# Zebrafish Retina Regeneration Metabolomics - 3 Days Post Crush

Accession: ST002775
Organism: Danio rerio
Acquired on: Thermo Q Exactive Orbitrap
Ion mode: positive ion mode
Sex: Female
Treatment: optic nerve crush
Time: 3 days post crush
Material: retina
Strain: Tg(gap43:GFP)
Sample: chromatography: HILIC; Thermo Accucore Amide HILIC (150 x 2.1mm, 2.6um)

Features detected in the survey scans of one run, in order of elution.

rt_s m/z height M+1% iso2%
182 124.103 2.8e5 - -
182 137.068 2.7e5 - -
182 312.216 2.5e5 - -
182 137.022 2.5e5 - -
182 421.259 2.3e5 - -
182 807.571 1.6e5 - -
183 346.222 1.2e6 26 -
183 131.162 7.8e5 - -
183 160.025 7.3e5 - -
183 348.191 6.6e5 28 -
183 122.099 4.3e5 - -
183 195.076 3.7e5 - -
183 277.191 2.0e5 - -
183 88.113 1.8e5 - -
183 339.133 1.6e5 - -
184 137.049 1.7e6 - -
184 137.050 1.1e6 - -
184 137.052 7.5e5 - -
184 101.116 6.0e5 - -
184 155.107 2.0e5 - -
184 267.181 1.9e5 - -
184 330.123 1.7e5 - -
184 80.050 1.5e5 - -
184 237.147 1.4e5 - -
185 198.044 1.2e6 11 -
185 83.086 5.7e5 - -
185 172.144 5.7e5 - -
185 158.129 5.1e5 - -
185 127.073 3.9e5 - -
185 167.091 2.7e5 - -
185 130.065 1.5e5 - -
185 160.133 1.5e5 - -
186 364.032 2.5e5 - -
186 214.089 2.3e5 - -
186 288.217 2.2e5 - -
186 291.216 1.6e5 - -
187 188.128 1.1e6 - -
187 203.139 4.8e5 - -
188 142.123 2.7e6 - -
188 147.121 1.9e6 - -
188 163.133 3.5e5 - -
188 401.262 2.1e5 - -
188 148.095 1.6e5 - -
189 136.087 1.9e6 - -
189 102.117 9.1e5 - -
189 181.010 5.0e5 - -
189 149.117 4.8e5 - -
189 102.140 4.3e5 - -
189 288.289 4.1e5 - -
189 163.039 1.7e5 - -
189 284.294 1.6e5 - -
190 302.110 7.3e5 - -
190 275.075 3.1e5 - -
190 149.045 2.4e5 - -
190 242.100 1.8e5 - -
190 322.077 1.7e5 - -
191 198.098 9.3e5 - -
191 146.114 1.9e5 - -
191 101.551 1.8e5 - -
191 102.710 1.8e5 - -
192 236.078 2.2e6 - -
192 72.081 7.4e5 - -
192 122.094 3.6e5 - -
192 253.180 2.5e5 - -
192 87.724 1.9e5 - -
192 201.102 1.9e5 - -
193 189.073 1.4e6 - -
193 174.091 1.4e6 18 -
193 167.091 8.5e5 - -
193 239.225 7.9e5 - -
193 87.045 6.5e5 - -
193 173.107 5.1e5 - -
193 144.081 3.8e5 - -
193 136.105 2.9e5 - -
193 300.095 1.5e5 - -
193 253.093 1.4e5 - -
194 191.118 6.9e5 - -
194 195.149 4.8e5 - -
194 241.222 3.1e5 - -
194 286.201 2.6e5 - -
194 247.042 2.4e5 - -
194 311.117 2.2e5 - -
194 225.129 2.0e5 - -
194 87.727 2.0e5 - -
194 124.097 1.9e5 - -
194 356.182 1.8e5 - -
195 296.099 2.6e6 16 -
195 166.068 8.1e5 - -
195 72.081 6.4e5 - -
195 166.075 4.9e5 - -
195 165.060 2.7e5 - -
195 91.055 2.3e5 - -
195 208.083 2.0e5 - -
195 203.118 1.6e5 - -
196 278.088 2.6e6 12 -
196 102.121 8.8e5 - -
196 102.101 8.4e5 - -
196 102.133 7.3e5 - -
196 102.139 4.9e5 - -
196 483.145 4.2e5 - -
196 334.054 3.7e5 - -
196 613.172 3.7e5 - -
196 112.051 2.4e5 - -
196 87.726 2.4e5 - -
196 789.537 2.3e5 - -
196 102.147 2.2e5 - -
196 155.070 1.9e5 - -
196 166.079 1.8e5 - -
196 132.077 1.4e5 - -
197 224.125 1.5e6 - -
197 166.069 9.9e5 - -
197 102.156 6.3e5 - -
197 314.091 5.3e5 - -
197 463.193 4.8e5 - -
197 152.057 2.0e5 - -
197 340.062 1.9e5 - -
197 163.042 1.8e5 - -
197 210.185 1.6e5 - -
198 164.057 2.4e6 - -
198 119.049 3.0e5 - -
198 301.139 2.9e5 - -
198 186.039 2.7e5 - -
198 220.178 2.0e5 - -
198 166.123 2.0e5 - -
198 789.518 1.6e5 - -
200 130.086 2.6e6 6 -
200 158.129 5.2e5 - -
200 311.061 2.4e5 - -
200 131.107 1.7e5 - -
201 265.177 1.1e6 12 -
201 146.092 8.7e5 - -
201 226.082 4.9e5 - -
201 138.066 1.9e5 - -
201 391.147 1.8e5 - -
201 305.137 1.5e5 - -
202 167.069 3.2e6 10 -
202 878.569 1.7e6 53 -
202 100.076 1.3e6 - -
202 204.028 8.6e5 - -
202 393.059 4.0e5 - -
202 348.191 3.1e5 - -
202 99.081 3.0e5 - -
202 184.064 2.5e5 - -
202 189.051 2.5e5 - -
202 340.087 2.2e5 - -
202 136.052 2.0e5 - -
202 178.097 1.8e5 - -
202 189.123 1.8e5 - -
202 192.113 1.6e5 - -
202 683.249 1.6e5 - -
202 123.081 1.5e5 - -
203 353.119 2.6e6 15 -
203 324.092 1.7e6 14 -
203 118.123 1.5e6 - -
203 175.023 1.2e6 - -
203 479.089 5.7e5 - -
203 267.127 4.9e5 - -
203 343.295 4.6e5 - -
203 149.046 4.2e5 - -
203 223.063 3.4e5 - -
203 137.132 2.8e5 - -
203 210.036 2.7e5 - -
203 132.102 1.9e5 - -
203 350.206 1.8e5 - -
203 395.057 1.4e5 - -
204 149.117 4.6e5 - -
204 86.071 3.9e5 - -
204 260.075 2.9e5 - -
204 151.049 1.5e5 - -
204 125.096 1.5e5 - -
205 250.105 2.8e6 10 -
205 631.122 1.6e6 20 -
205 402.212 6.5e5 - -
205 238.093 5.4e5 - -
205 327.056 5.4e5 - -
205 201.123 4.9e5 - -
205 219.113 4.9e5 - -
205 260.116 3.2e5 - -
205 212.103 3.1e5 - -
205 280.128 3.1e5 - -
205 339.141 3.0e5 - -
205 122.095 3.0e5 - -
205 274.201 2.8e5 - -
205 81.045 2.1e5 - -
205 214.155 1.6e5 - -
206 181.133 5.9e5 - -
206 111.117 3.4e5 - -
206 114.098 3.0e5 - -
206 272.086 2.8e5 - -
206 227.139 2.0e5 - -
206 101.096 1.6e5 - -
206 151.112 1.6e5 - -
207 806.569 9.1e5 40 -
207 197.004 6.1e5 - -
207 301.113 4.5e5 - -
207 154.038 2.7e5 - -
207 111.092 2.7e5 - -
207 467.301 1.6e5 - -
207 409.157 1.5e5 - -
207 87.723 1.5e5 - -
